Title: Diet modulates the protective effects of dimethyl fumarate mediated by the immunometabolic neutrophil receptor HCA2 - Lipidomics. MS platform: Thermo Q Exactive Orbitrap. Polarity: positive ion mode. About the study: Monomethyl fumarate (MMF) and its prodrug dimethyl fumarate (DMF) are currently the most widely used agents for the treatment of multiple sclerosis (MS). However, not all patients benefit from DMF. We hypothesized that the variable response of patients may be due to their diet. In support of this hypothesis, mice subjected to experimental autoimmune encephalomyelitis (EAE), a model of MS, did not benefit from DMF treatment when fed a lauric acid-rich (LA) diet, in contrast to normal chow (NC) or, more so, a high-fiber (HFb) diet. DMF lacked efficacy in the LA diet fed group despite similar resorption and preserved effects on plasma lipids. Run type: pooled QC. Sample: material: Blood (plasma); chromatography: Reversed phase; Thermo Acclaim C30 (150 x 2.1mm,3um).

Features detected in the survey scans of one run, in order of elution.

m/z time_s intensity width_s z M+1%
919.7712 1256 3.0e6 11 1 63
815.7100 1256 2.3e6 11 - -
537.4871 1256 2.0e6 16 - -
653.5497 1256 1.6e6 16 - -
964.8334 1256 1.1e6 19 - -
1004.8623 1259 2.9e6 19 1 62
702.6171 1259 2.2e6 16 1 48
755.7303 1259 1.5e6 11 - -
1066.9329 1259 9.7e5 16 - -
566.5231 1259 6.0e5 22 - -
1728.5509 1261 4.6e6 8 - -
1285.1479 1261 3.9e6 8 1 26
940.8300 1261 3.8e6 19 - -
1786.5877 1261 2.5e6 11 - -
1601.4085 1261 2.1e6 8 - -
1817.5459 1261 1.7e6 19 1 102
1812.6004 1261 1.3e6 11 - -
661.6674 1261 6.5e5 55 - -
256.2992 1261 6.1e5 77 - -
1552.3235 1264 3.5e6 8 1 145
1770.5535 1264 3.3e6 16 1 34
878.7186 1264 3.0e6 13 - -
975.7605 1264 2.4e6 11 1 52
920.8296 1264 1.2e6 13 - -
944.8394 1267 3.3e6 14 1 40
885.7949 1267 2.6e6 11 - -
1079.9448 1267 2.1e6 24 1 71
1111.7324 1267 7.5e5 16 - -
728.6335 1270 3.6e6 8 - -
655.5644 1270 1.1e6 16 - -
1340.1970 1272 5.0e6 8 - -
959.8033 1272 4.0e6 16 1 62
2016.7284 1272 1.1e6 14 - -
895.7715 1275 4.7e6 11 1 62
257.2258 1275 2.9e6 16 - -
313.2880 1275 2.9e6 11 - -
273.2571 1275 2.7e6 11 - -
591.5347 1275 2.7e6 14 - -
711.5465 1275 2.6e6 11 1 55
921.7899 1275 1.8e6 14 1 82
288.2760 1275 1.8e6 8 - -
2717.3363 1275 1.5e6 8 - -
565.5178 1275 1.5e6 14 - -
1006.8786 1275 1.4e6 30 1 91
370.3734 1275 1.4e6 25 - -
617.5491 1275 1.3e6 11 1 39
301.2880 1275 8.0e5 22 - -
664.4578 1275 7.0e5 61 - -
1351.2038 1278 3.3e6 11 1 115
860.8057 1278 2.8e6 11 - -
742.6476 1278 2.1e6 11 1 51
869.7577 1278 2.1e6 14 1 65
1437.1471 1278 1.7e6 11 1 63
843.7415 1278 1.4e6 14 - -
886.8223 1280 3.3e6 11 - -
834.7907 1280 2.7e6 11 - -
968.8634 1280 1.3e6 17 1 66
1577.4153 1283 2.5e6 17 - -
663.4534 1283 1.2e6 101 - -
707.6445 1283 5.1e5 17 - -
982.8777 1286 4.4e6 17 1 67
961.8186 1286 2.8e6 17 1 56
678.6183 1286 1.9e6 14 - -
1559.3705 1286 1.5e6 11 - -
987.8309 1286 5.8e5 17 - -
605.6046 1286 4.2e5 44 - -
261.2569 1289 1.2e6 22 - -
386.3763 1289 7.0e5 25 - -
1008.8957 1289 5.9e5 25 - -
549.5424 1289 4.4e5 38 - -
257.2258 1292 3.3e6 14 - -
259.2414 1292 3.2e6 11 1 19
2617.3271 1292 3.1e6 11 1 133
273.2570 1292 3.0e6 14 - -
313.2881 1292 2.7e6 11 - -
1212.1461 1292 2.6e6 11 - -
724.6068 1292 2.2e6 16 1 29
614.5853 1292 2.1e6 8 - -
2561.3366 1292 2.0e6 11 - -
1242.1150 1292 1.5e6 11 1 86
299.2726 1292 1.4e6 25 - -
2591.3154 1292 1.3e6 11 1 208
285.2570 1292 1.2e6 25 - -
923.8038 1292 9.9e5 14 - -
689.6991 1292 6.7e5 28 - -
1987.7782 1292 5.4e5 19 - -
1043.9515 1294 4.0e6 11 1 81
944.8625 1294 3.9e6 14 1 74
866.8157 1294 3.7e6 17 1 64
563.5395 1294 2.5e6 28 1 47
1865.6740 1294 1.9e6 8 1 60
2015.8119 1294 1.3e6 11 1 133
687.5464 1294 7.3e5 14 - -
996.8859 1294 5.1e5 19 - -
810.7900 1297 4.7e6 11 1 50
888.8376 1297 4.7e6 11 1 72
1372.1879 1297 4.5e6 11 1 98
836.8055 1297 4.3e6 11 1 70
591.5709 1297 3.6e6 11 - -
589.5549 1297 3.3e6 14 1 47
537.5236 1297 3.1e6 11 - -
970.8792 1297 2.5e6 14 1 62
893.7929 1297 2.3e6 11 1 57
1982.7529 1297 2.2e6 17 1 164
841.7609 1297 1.9e6 11 1 52
1977.7995 1297 1.6e6 8 1 135
940.8698 1297 1.2e6 19 1 69
1951.7823 1297 9.4e5 17 1 150
1927.7802 1297 7.6e5 11 - -
949.8199 1297 6.7e5 11 - -
1308.1594 1300 4.6e6 11 1 101
867.7774 1300 3.4e6 11 1 71
914.8536 1300 3.0e6 14 1 73
815.7457 1300 2.9e6 11 - -
1279.1996 1300 1.9e6 27 1 59
1956.7340 1300 1.6e6 17 1 166
633.5819 1300 1.5e6 11 1 45
963.8358 1303 4.9e6 11 1 53
885.7888 1303 3.0e6 14 - -
1283.1469 1303 1.8e6 11 - -
919.8095 1303 1.2e6 16 - -
1010.9048 1303 8.0e5 30 1 67
659.5979 1303 6.9e5 25 - -
1312.1835 1303 6.6e5 11 - -
608.5673 1303 6.0e5 25 - -
989.8509 1305 1.6e6 11 1 61
1352.2921 1308 4.3e6 11 1 101
1286.2456 1308 2.0e6 16 1 96
1350.2787 1308 1.6e6 11 - -
1349.2582 1308 9.3e5 13 - -
858.8277 1308 7.9e5 11 - -
287.2727 1311 3.7e6 16 1 21
920.8621 1311 3.5e6 16 1 65
591.5704 1311 3.3e6 13 1 53
2639.4667 1311 3.1e6 8 1 127
737.6941 1311 3.0e6 10 - -
946.8786 1311 3.0e6 16 1 73
2628.4866 1311 2.7e6 8 - -
972.8955 1311 2.3e6 13 1 64
894.8478 1311 2.2e6 16 1 84
651.6068 1311 2.0e6 13 - -
2633.4329 1311 2.0e6 10 - -
652.6106 1311 1.6e6 11 - -
942.8832 1311 1.3e6 16 - -
370.3295 1311 1.1e6 10 - -
299.2727 1311 9.1e5 10 - -
717.7296 1311 6.1e5 41 - -
383.3318 1311 3.6e5 63 - -
926.8220 1311 3.5e5 13 - -
1974.7813 1313 4.9e6 16 1 120
864.8366 1313 4.2e6 10 1 71
619.6014 1313 3.4e6 13 1 46
1346.2479 1313 2.5e6 22 1 42
869.7934 1313 1.7e6 16 - -
370.3733 1313 1.4e6 10 - -
1298.2390 1313 1.0e6 19 - -
668.5749 1313 9.5e5 10 - -
832.8131 1313 6.2e5 11 - -
745.7617 1313 4.8e5 30 1 59
948.8436 1313 3.8e5 16 - -
593.5862 1316 4.8e6 11 1 43
993.9382 1316 2.5e6 8 - -
895.8086 1316 2.2e6 14 1 48
617.5863 1316 2.2e6 13 1 49
921.8233 1316 1.2e6 16 1 71
1343.2993 1316 6.9e5 16 - -
998.9122 1316 6.6e5 13 - -
844.7806 1316 6.0e5 11 - -
338.3414 1316 3.9e5 25 - -
383.3666 1319 3.5e6 11 1 37
647.5736 1319 3.4e6 11 1 39
965.8522 1319 1.6e6 14 1 61
939.8350 1319 1.4e6 19 1 60
968.9006 1319 6.2e5 14 1 55
635.5981 1319 5.8e5 22 - -
688.6055 1319 5.3e5 11 - -
493.4790 1319 4.8e5 52 - -
661.6127 1319 4.7e5 19 - -
851.7880 1319 3.6e5 11 - -
1281.2221 1322 2.8e6 11 1 97
1312.1915 1322 2.1e6 11 1 99
1314.2778 1322 1.8e6 14 - -
991.8670 1322 1.3e6 11 - -
1938.7703 1322 1.2e6 8 - -
1012.9281 1322 9.3e5 17 1 84
914.8237 1322 7.6e5 11 - -
1338.2050 1322 7.4e5 11 1 110
904.8713 1322 3.8e5 8 - -
579.5711 1322 3.8e5 22 - -
1266.1975 1322 3.3e5 11 - -
1316.2129 1322 2.5e5 16 - -
1297.1650 1322 2.4e5 11 - -
948.8982 1324 2.6e6 14 1 65
1286.1788 1324 1.5e6 11 1 103
645.6189 1324 9.6e5 26 - -
834.8299 1324 6.7e5 9 1 59
860.8461 1324 5.6e5 11 - -
1196.1331 1324 5.1e5 9 - -
1352.2250 1324 2.9e5 14 1 102
922.8825 1327 2.0e6 14 1 61
